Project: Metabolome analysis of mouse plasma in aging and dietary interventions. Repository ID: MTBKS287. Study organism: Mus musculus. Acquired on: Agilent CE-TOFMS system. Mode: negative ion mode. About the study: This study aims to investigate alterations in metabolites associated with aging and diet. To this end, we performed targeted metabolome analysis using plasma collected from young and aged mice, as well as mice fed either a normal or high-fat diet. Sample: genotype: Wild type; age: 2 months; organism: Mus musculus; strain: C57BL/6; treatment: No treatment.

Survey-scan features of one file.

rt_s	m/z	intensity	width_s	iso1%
813	60.742	2.9e3	7	-
813	121.344	1.8e3	6	-
814	60.511	4.0e3	9	-
815	60.122	8.3e3	7	-
815	96.975	1.8e3	36	-
815	106.023	1.7e3	6	-
815	89.995	4.6e3	7	-
816	59.984	1.5e4	43	-
817	121.780	1.6e3	11	-
817	59.762	1.0e4	6	-
817	61.183	2.3e3	7	-
817	118.301	1.9e3	5	-
819	60.601	3.5e3	5	-
819	60.629	3.3e3	5	-
819	294.982	2.2e3	11	-
819	121.485	1.7e3	7	-
820	123.991	1.8e3	20	-
820	106.019	1.6e3	6	-
821	60.547	3.6e3	7	-
821	137.041	1.7e3	5	-
822	60.385	4.5e3	5	-
822	60.710	2.9e3	7	-
822	118.321	2.0e3	9	-
823	60.416	4.4e3	6	-
823	60.475	4.0e3	5	-
823	61.091	3.1e3	11	-
823	61.410	2.0e3	11	-
823	121.273	2.0e3	8	-
823	92.584	1.5e3	6	-
824	60.168	6.6e3	19	-
825	119.532	1.6e4	5	-
825	60.186	6.9e3	31	-
825	118.061	2.0e3	5	-
825	118.745	1.7e3	5	-
825	118.681	1.7e3	5	-
826	119.569	1.4e4	5	-
826	121.498	1.7e3	4	-
827	121.204	2.2e3	11	-
827	59.897	8.1e3	7	-
827	92.164	5.1e3	5	-
827	61.647	1.5e3	4	-
828	60.801	2.7e3	6	-
829	118.897	1.6e3	6	-
829	682.023	1.5e3	86	-
829	119.748	9.3e3	5	-
829	119.805	8.7e3	5	-
829	120.398	4.2e3	11	-
829	120.993	2.4e3	8	-
829	118.276	2.0e3	5	-
829	118.966	1.8e3	7	-
830	121.139	2.7e3	9	-
830	155.001	1.6e3	17	-
831	120.334	5.0e3	9	-
831	118.239	1.9e3	4	-
831	61.597	1.6e3	5	-
831	118.605	1.7e3	10	-
831	58.466	1.6e3	5	-
833	94.989	1.8e3	5	-
833	94.993	1.8e3	11	-
833	124.042	1.7e3	13	-
834	101.024	3.8e3	3	-
834	120.621	3.3e3	7	-
834	57.036	2.8e3	3	-
835	73.030	1.8e3	19	-
836	118.149	2.0e3	7	-
836	85.029	1.8e3	11	-
837	187.041	9.6e3	13	-
837	180.059	8.6e3	5	-
837	58.532	2.6e3	7	-
837	186.042	2.6e3	12	-
838	89.998	5.1e3	110	-
838	710.051	4.6e3	16	26
839	120.245	5.3e3	6	-
839	120.691	3.0e3	7	-
839	89.459	2.1e3	7	-
840	92.282	3.4e3	6	-
840	181.065	1.7e3	14	-
841	60.430	4.1e3	7	-
841	60.506	3.6e3	4	-
841	118.269	1.9e3	6	-
841	91.033	4.3e3	9	-
841	61.264	2.1e3	6	-
841	118.415	1.9e3	5	-
841	77.025	1.6e3	14	-
841	61.693	1.5e3	7	-
842	120.175	6.9e3	5	-
843	61.781	1.5e3	5	-
844	59.981	1.4e4	13	-
845	119.518	1.6e4	5	-
845	120.448	4.0e3	5	-
845	121.139	2.8e3	13	-
846	294.983	2.4e3	33	-
846	121.735	1.5e3	7	-
846	58.653	3.9e3	6	-
848	120.245	5.6e3	6	-
848	124.042	1.8e3	9	-
848	120.986	2.3e3	6	-
848	61.337	1.9e3	5	-
848	61.437	1.7e3	7	-
848	61.620	1.5e3	9	-
849	119.531	1.6e4	3	-
850	135.034	2.8e3	6	-
850	118.573	1.8e3	3	-
850	118.846	1.5e3	5	-
850	120.615	3.3e3	7	-
850	118.358	2.0e3	9	-
850	61.597	1.5e3	9	-
852	60.204	6.3e3	9	-
852	59.951	7.2e3	7	-
852	60.882	2.5e3	7	-
853	60.114	8.5e3	3	-
853	118.390	1.9e3	13	-
853	118.960	1.6e3	5	-
853	155.001	1.6e3	14	-
853	73.029	1.6e3	26	-
854	92.215	4.1e3	3	-
854	60.611	3.4e3	5	-
855	60.090	1.0e4	4	-
855	120.884	2.6e3	7	-
855	61.383	1.9e3	7	-
855	61.483	1.8e3	5	-
856	60.937	2.3e3	5	-
856	119.531	1.6e4	5	-
857	61.794	1.5e3	6	-
858	120.175	7.5e3	19	-
858	394.980	1.6e3	55	-
858	94.990	1.9e3	11	-
859	61.310	2.1e3	6	-
859	61.378	1.9e3	7	-
859	118.630	1.8e3	9	-
860	294.977	2.2e3	11	-
860	61.328	1.9e3	5	-
860	61.661	1.5e3	7	-
861	120.666	3.1e3	8	-
861	61.091	3.0e3	7	-
862	60.846	2.6e3	6	-
863	61.346	2.0e3	11	-
864	106.019	1.7e3	5	-
864	119.518	1.6e4	5	-
864	60.805	2.8e3	5	-
864	121.440	1.8e3	5	-
864	121.601	1.6e3	5	-
864	121.665	1.5e3	5	-
865	153.017	2.0e3	9	-
865	121.633	1.6e3	4	-
866	124.037	1.9e3	17	-
866	120.449	4.1e3	6	-
866	118.973	1.6e3	7	-
867	92.271	3.6e3	6	-
867	96.971	1.8e3	9	-
867	682.023	1.5e3	37	-
868	60.186	6.4e3	9	-
868	121.191	2.3e3	8	-
868	118.048	1.7e3	7	-
869	59.655	1.4e4	6	-
869	118.087	2.0e3	5	-
869	118.561	1.7e3	3	-
869	118.770	1.6e3	6	-
870	58.746	4.2e3	8	-
870	106.022	1.9e3	47	-
870	120.947	2.3e3	6	-
870	61.392	2.0e3	6	-
871	92.134	1.0e4	13	-
871	94.993	1.9e3	37	-
871	121.473	1.8e3	8	-
872	62.029	2.2e3	7	-
872	137.038	1.9e3	12	-
872	106.019	1.7e3	5	-
872	60.168	6.8e3	17	-
872	123.991	1.8e3	17	-
873	120.436	4.3e3	7	-
873	61.365	1.9e3	9	-
874	294.983	2.2e3	29	-
874	60.231	5.8e3	7	-
874	60.484	4.1e3	5	-
874	60.511	3.9e3	7	-
877	59.960	7.2e3	5	-
877	118.288	2.0e3	7	-
878	118.238	2.1e3	4	-
878	61.415	1.9e3	9	-
879	137.045	1.9e3	73	-
880	59.984	1.5e4	23	-
880	60.466	4.0e3	6	-
880	121.588	1.7e3	7	-
881	59.623	1.5e4	5	-
881	89.995	4.6e3	9	-
881	60.560	3.7e3	5	-
881	155.006	1.7e3	4	-
881	61.597	1.6e3	6	-
882	60.429	4.3e3	8	-
882	115.040	2.3e3	11	-
883	60.122	8.2e3	10	-
883	120.245	5.5e3	9	-
883	118.580	1.8e3	5	-
884	92.427	2.4e3	6	-
884	60.638	3.3e3	5	-
885	92.343	3.0e3	7	-
885	96.975	1.9e3	18	-
885	61.456	1.7e3	5	-
886	58.835	4.1e3	6	-
886	59.893	8.2e3	7	-
887	121.345	1.9e3	6	-
888	59.984	1.5e4	7	-
888	59.735	1.1e4	7	-
888	58.813	4.1e3	5	-
888	92.517	1.9e3	14	-
888	59.789	9.9e3	4	-
888	61.574	1.6e3	5	-
889	61.192	2.3e3	3	-
889	124.037	1.8e3	6	-
890	121.203	2.3e3	7	-
890	118.250	2.0e3	7	-
891	60.090	9.9e3	11	-
891	58.751	4.1e3	7	-
891	58.768	4.1e3	5	-
892	60.186	6.5e3	10	-
892	118.441	1.9e3	8	-
892	121.723	1.5e3	6	-
892	92.164	5.3e3	7	-
892	61.114	2.6e3	9	-
892	61.364	1.9e3	5	-
893	92.573	1.6e3	5	-
893	92.595	1.5e3	8	-
894	60.276	5.6e3	3	-
894	118.960	1.7e3	3	-
894	188.986	2.1e3	11	-
894	61.287	2.0e3	5	-
895	118.846	1.6e3	11	-
896	89.995	4.7e3	15	-
896	61.164	2.4e3	5	-
896	61.264	2.1e3	5	-
896	118.351	1.9e3	4	-
897	118.093	1.9e3	10	-
898	119.748	9.5e3	5	-
898	294.982	2.3e3	12	-
898	94.990	1.6e3	5	-
898	118.643	1.9e3	7	-
898	96.975	1.6e3	8	-
899	60.168	6.7e3	23	-
899	58.973	4.5e3	10	-
899	155.006	2.5e3	12	-
899	96.971	1.9e3	5	-
899	682.022	1.5e3	13	-
900	59.984	1.4e4	6	-
900	120.551	3.6e3	6	-
900	118.542	1.8e3	8	-
901	60.186	6.4e3	6	-
901	60.448	4.3e3	7	-
901	121.344	2.0e3	3	-
901	118.402	1.9e3	7	-
902	60.552	3.6e3	5	-
902	92.393	2.5e3	4	-
902	118.137	2.0e3	5	-
902	118.783	1.7e3	7	-
902	61.675	1.6e3	6	-
903	60.892	2.7e3	9	-
903	118.018	1.8e3	10	-
903	118.681	1.7e3	6	-
904	120.245	5.5e3	11	-
904	96.975	1.8e3	7	-
904	121.774	1.5e3	6	-
904	118.719	1.7e3	5	-
906	60.506	3.9e3	5	-
906	122.038	3.0e3	6	-
906	60.316	5.2e3	7	-
906	58.777	4.1e3	6	-
906	61.283	2.1e3	5	-
906	121.370	2.0e3	6	-
907	92.144	1.1e4	4	-
907	60.186	6.3e3	9	-
907	124.038	1.8e3	9	-
908	119.518	1.7e4	6	-
908	60.090	9.9e3	17	-
908	119.990	6.1e3	6	-
909	120.334	4.9e3	8	-
909	61.657	1.5e3	6	-
910	61.324	2.0e3	9	-
910	118.618	1.8e3	10	-
911	92.243	3.7e3	9	-
911	58.501	2.3e3	7	-
911	121.511	1.7e3	5	-
912	118.516	1.8e3	4	-
912	103.042	3.6e3	14	-
912	121.569	1.7e3	5	-
913	119.875	7.5e3	5	-
913	60.402	4.5e3	7	-
913	92.215	4.3e3	31	-
914	60.249	5.7e3	9	-
915	60.556	3.7e3	5	-
915	155.001	1.7e3	9	-
916	58.751	4.2e3	6	-
916	60.792	2.9e3	6	-
916	94.991	2.1e3	13	-
916	121.364	1.9e3	8	-
916	120.245	5.6e3	7	-
917	120.756	2.8e3	7	-
917	120.928	2.5e3	5	-
918	60.638	3.2e3	7	-
918	106.022	1.8e3	47	-
918	96.975	1.6e3	15	-
918	122.043	2.8e3	7	-
920	118.352	1.9e3	6	-
920	58.769	4.1e3	7	-
921	60.240	6.0e3	5	-
921	92.522	1.9e3	4	-
921	123.991	1.7e3	11	-
921	61.648	1.6e3	4	-
922	121.139	2.6e3	9	-
922	103.003	1.9e3	11	-
922	61.506	1.7e3	7	-
922	61.593	1.7e3	5	-
922	118.884	1.6e3	5	-
922	118.548	1.8e3	7	-
923	59.798	9.7e3	5	-
923	61.337	2.0e3	5	-
924	58.625	3.7e3	5	-
924	120.742	2.8e3	5	-
924	61.753	1.5e3	7	-
924	121.703	1.5e3	5	-
925	60.090	9.9e3	5	-
925	60.647	3.3e3	7	-
925	118.112	1.8e3	5	-
925	155.001	1.7e3	15	-
925	116.035	1.5e3	13	-
926	60.122	8.6e3	7	-
926	60.186	6.4e3	11	-
926	119.964	6.4e3	8	-
926	60.344	4.8e3	3	-
926	61.228	2.2e3	5	-
926	118.484	1.9e3	5	-
927	129.055	5.4e3	10	-
927	89.022	1.7e3	4	-
928	121.524	1.7e3	7	-
928	91.037	1.6e3	10	-
928	118.858	1.5e3	6	-
928	119.531	1.6e4	6	-
929	128.038	5.8e3	10	-
929	104.040	2.2e3	5	-
930	59.632	1.5e4	6	-
930	73.030	1.7e3	34	-
930	124.037	1.6e3	17	-
930	122.043	3.0e3	12	-
930	61.296	2.1e3	7	-
930	207.087	1.8e3	9	-
930	118.687	1.7e3	5	-
930	394.980	1.6e3	12	-
931	58.563	3.1e3	7	-
931	294.983	2.3e3	25	-
931	121.588	1.6e3	5	-
932	118.289	1.9e3	6	-
932	61.392	1.9e3	7	-
932	131.037	1.8e3	11	-
932	121.717	1.6e3	4	-
932	58.786	4.2e3	7	-
932	103.006	2.1e3	19	-
933	120.175	7.3e3	13	-
933	212.003	6.1e3	12	-
934	60.674	3.1e3	5	-
934	94.992	2.0e3	17	-
934	96.967	1.7e3	5	-
935	61.265	2.2e3	4	-
935	106.021	1.8e3	37	-
936	59.852	8.5e3	5	-
936	59.956	7.0e3	7	-
936	120.602	3.3e3	7	-
937	58.902	4.1e3	7	-
937	60.538	3.6e3	3	-
938	96.971	1.9e3	9	-
938	118.453	1.8e3	7	-
940	294.983	2.1e3	9	-
940	121.511	1.7e3	5	-
941	92.215	4.3e3	13	-
941	61.091	3.1e3	13	-
941	118.339	1.9e3	5	-
942	60.656	3.2e3	5	-
942	60.701	3.0e3	5	-
942	61.264	2.1e3	6	-
942	92.595	1.5e3	5	-
943	59.870	8.3e3	5	-
943	91.039	2.0e3	7	-
944	120.245	5.4e3	10	-
944	89.023	1.8e3	46	-
944	59.784	1.0e4	4	-
944	58.768	4.0e3	5	-
944	62.029	2.4e3	7	-
944	118.137	2.0e3	6	-
944	61.365	1.8e3	3	-
945	118.897	1.5e3	5	-
946	61.387	1.8e3	6	-
946	59.951	7.2e3	6	-
947	120.462	4.0e3	5	-
947	58.533	2.7e3	5	-
947	61.251	2.1e3	5	-
947	103.006	2.1e3	15	-
948	123.991	1.7e3	23	-
949	120.346	4.7e3	3	-
949	60.796	2.7e3	5	-
950	59.767	1.0e4	5	-
950	60.497	4.0e3	4	-
950	59.821	9.2e3	6	-
